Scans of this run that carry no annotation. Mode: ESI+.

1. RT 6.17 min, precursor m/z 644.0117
MAIN PEAKS (> 20 %): 283.2520 284.2547 311.2852 641.4103 642.4117. OTHER PEAKS (≤ 20 %): 255.2182 263.1819 285.2574 312.2853 640.3994 640.5931 641.5938 644.0103.

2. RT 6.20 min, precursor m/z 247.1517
MAIN PEAKS (> 20 %): 120.0535 124.0603 148.0639. OTHER PEAKS (≤ 20 %): 107.0371 125.0625 154.0510 155.0510.

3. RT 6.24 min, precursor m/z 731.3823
MAIN PEAKS (> 20 %): 731.3817. OTHER PEAKS (≤ 20 %): 184.0528 194.9856 211.0616 520.2953 521.3043 644.0068 675.3204 714.3741 715.3820.

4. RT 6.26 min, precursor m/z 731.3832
MAIN PEAKS (> 20 %): 731.3818. OTHER PEAKS (≤ 20 %): 184.0542 194.9826 211.0618 520.2902 644.0011 714.3837.

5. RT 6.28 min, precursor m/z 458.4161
MAIN PEAKS (> 20 %): 339.3164 340.3190. OTHER PEAKS (≤ 20 %): 341.3178 458.4164.

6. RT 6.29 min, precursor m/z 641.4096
MAIN PEAKS (> 20 %): 255.2165 283.2516 641.4086. OTHER PEAKS (≤ 20 %): 158.9409 284.2539 311.2864 312.2878 639.3973.

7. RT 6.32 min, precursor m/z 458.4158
MAIN PEAKS (> 20 %): 339.3159 340.3205. OTHER PEAKS (≤ 20 %): 227.1835 341.3199 458.4156.

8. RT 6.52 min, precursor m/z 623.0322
MAIN PEAKS (> 20 %): 393.9631 455.9828 475.9889 477.9858 540.0039 558.0156 623.0311. OTHER PEAKS (≤ 20 %): 125.9649 269.9236 287.9355 289.9323 290.9166 291.9286 329.9476 331.9436 333.9407 351.9521 353.9476 373.9583 395.9589 413.9720 415.9660 457.9781 478.9842 541.0083.

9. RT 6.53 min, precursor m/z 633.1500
MAIN PEAKS (> 20 %): 633.1511. OTHER PEAKS (≤ 20 %): 194.9876 226.9366 355.0658 356.0643 357.0590 358.0590 439.3706.

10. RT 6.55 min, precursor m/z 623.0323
MAIN PEAKS (> 20 %): 393.9635 475.9891 477.9861 540.0036 558.0164 623.0321. OTHER PEAKS (≤ 20 %): 269.9233 289.9312 290.9160 291.9268 329.9488 331.9446 351.9523 353.9496 373.9570 413.9721 415.9665 455.9830 457.9810 478.9862 541.0046.

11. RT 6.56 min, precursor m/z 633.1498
MAIN PEAKS (> 20 %): 633.1502. OTHER PEAKS (≤ 20 %): 73.0128 194.9839 223.0470 224.0470 225.0450 227.0289 284.8017 284.9991 285.9951 286.9951 299.0495 300.0536 301.0432 343.0059 355.0628 356.0636 357.0538 358.0603 359.0572 362.0182 374.0776 439.3696.

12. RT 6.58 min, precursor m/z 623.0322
MAIN PEAKS (> 20 %): 393.9632 475.9907 477.9856 540.0042 558.0144 623.0320. OTHER PEAKS (≤ 20 %): 269.9222 289.9314 291.9278 331.9441 333.9390 351.9517 353.9477 373.9552 395.9591 413.9720 415.9682 455.9831 457.9792 541.0058.

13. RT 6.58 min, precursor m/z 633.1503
MAIN PEAKS (> 20 %): 633.1498. OTHER PEAKS (≤ 20 %): 80.9146 149.0188 167.0345 184.8721 194.9798 223.0479 224.0453 225.0424 226.0449 284.9957 285.9959 286.9953 299.0515 300.0538 301.0493 305.0037 343.0085 355.0577 356.0623 357.0595 358.0627 359.0624 361.0185 373.0945 375.0919 630.3193.

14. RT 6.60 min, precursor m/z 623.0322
MAIN PEAKS (> 20 %): 393.9633 475.9900 477.9854 540.0042 558.0165 623.0322. OTHER PEAKS (≤ 20 %): 269.9264 287.9349 289.9302 290.9156 331.9435 333.9391 351.9521 353.9481 413.9723 415.9667 455.9826 457.9780 541.0090.

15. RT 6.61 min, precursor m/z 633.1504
MAIN PEAKS (> 20 %): 633.1497. OTHER PEAKS (≤ 20 %): 73.0124 149.0195 194.9831 223.0453 224.0509 225.0245 227.0278 268.9854 281.0371 284.9963 285.9917 286.9926 299.0511 300.0540 301.0465 355.0621 356.0619 357.0602 358.0576 359.0232 360.0172 361.0179 373.0914 374.0910 439.3640 631.4964.

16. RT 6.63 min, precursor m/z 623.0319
MAIN PEAKS (> 20 %): 393.9635 475.9901 477.9859 540.0043 558.0153 623.0322. OTHER PEAKS (≤ 20 %): 125.9651 269.9239 287.9358 289.9308 290.9161 291.9282 311.9366 329.9502 331.9449 351.9511 352.9362 353.9460 395.9625 413.9712 415.9667 455.9822 457.9783 478.9814 541.0077 620.4103.

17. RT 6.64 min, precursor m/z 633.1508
MAIN PEAKS (> 20 %): 633.1503. OTHER PEAKS (≤ 20 %): 194.9823 234.1295 285.0008 439.3796.

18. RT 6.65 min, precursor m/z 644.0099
MAIN PEAKS (> 20 %): 255.2182 283.2500 284.2555 311.2830 642.4241. OTHER PEAKS (≤ 20 %): 256.2230 312.2854 523.4550 640.5924 641.4394 641.5897 644.0129.

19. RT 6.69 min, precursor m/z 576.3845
MAIN PEAKS (> 20 %): 576.3831. OTHER PEAKS (≤ 20 %): 144.0504 188.0834 573.4466.

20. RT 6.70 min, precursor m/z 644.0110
MAIN PEAKS (> 20 %): 255.2176 283.2507 284.2554 311.2823 642.4232. OTHER PEAKS (≤ 20 %): 80.9142 256.2202 312.2884 523.4656 640.5864 641.5941.

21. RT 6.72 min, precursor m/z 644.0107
MAIN PEAKS (> 20 %): 283.2508 311.2835 642.4266. OTHER PEAKS (≤ 20 %): 109.0733 255.2181 256.2195 284.2552 285.2600 312.2870 523.4731 545.4446 640.5913 641.5909 644.0090.

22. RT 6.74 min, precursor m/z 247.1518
MAIN PEAKS (> 20 %): 124.0603 148.0632. OTHER PEAKS (≤ 20 %): 83.0273 107.0317 120.0537 125.0604 154.0512 165.0914.

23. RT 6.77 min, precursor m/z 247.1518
MAIN PEAKS (> 20 %): 124.0602 148.0622. OTHER PEAKS (≤ 20 %): 107.0322 120.0539 125.0642 154.0519 165.0917 189.0951.

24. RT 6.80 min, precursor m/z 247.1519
MAIN PEAKS (> 20 %): 124.0602 148.0633. OTHER PEAKS (≤ 20 %): 65.9995 98.0331 107.0313 120.0537 125.0637 154.0492 165.0926.

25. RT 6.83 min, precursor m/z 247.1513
MAIN PEAKS (> 20 %): 124.0602 148.0634. OTHER PEAKS (≤ 20 %): 83.0277 107.0308 120.0532 125.0649 149.0636 154.0505 165.0923.

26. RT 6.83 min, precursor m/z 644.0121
MAIN PEAKS (> 20 %): 255.2182 283.2503 284.2542 311.2840. OTHER PEAKS (≤ 20 %): 184.8704 194.9828 312.2855 313.2942 523.4675 640.5867 641.5945 642.3479 642.4330 644.0053.

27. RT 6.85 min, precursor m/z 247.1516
MAIN PEAKS (> 20 %): 124.0607 148.0630. OTHER PEAKS (≤ 20 %): 70.0305 98.0295 107.0326 120.0538 125.0628 153.0425 154.0513 165.0915 172.0901.

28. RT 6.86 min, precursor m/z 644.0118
MAIN PEAKS (> 20 %): 255.2182 283.2506 284.2549 311.2832 641.5912. OTHER PEAKS (≤ 20 %): 81.0376 194.9877 256.2249 312.2928 453.3855 640.5923.

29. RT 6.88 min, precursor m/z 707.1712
MAIN PEAKS (> 20 %): 707.1707. OTHER PEAKS (≤ 20 %): 167.0349 194.9843 223.0470 224.0476 225.0293 286.9866 299.0542 300.0511 301.0523 355.0643 356.0699 357.0610 361.0175 374.0912 429.0775 495.2602 533.4235 537.4768 704.5175 705.4403 705.4825.

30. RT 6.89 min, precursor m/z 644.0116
MAIN PEAKS (> 20 %): 255.2198 283.2505 284.2544. OTHER PEAKS (≤ 20 %): 95.0553 194.9857 256.2222 285.2565 311.2830 453.4052 479.2135 523.4670 640.5909 641.5936.

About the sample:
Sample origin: Staphylococcus sp.
Mass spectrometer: impact HD
Material: culture extract of skin isolate
Extract: SPE HLB, 100% MeOH elution
Medium: TSB
Setting: human skin isolate
Dataset: Human Skin Microbiome Isolates
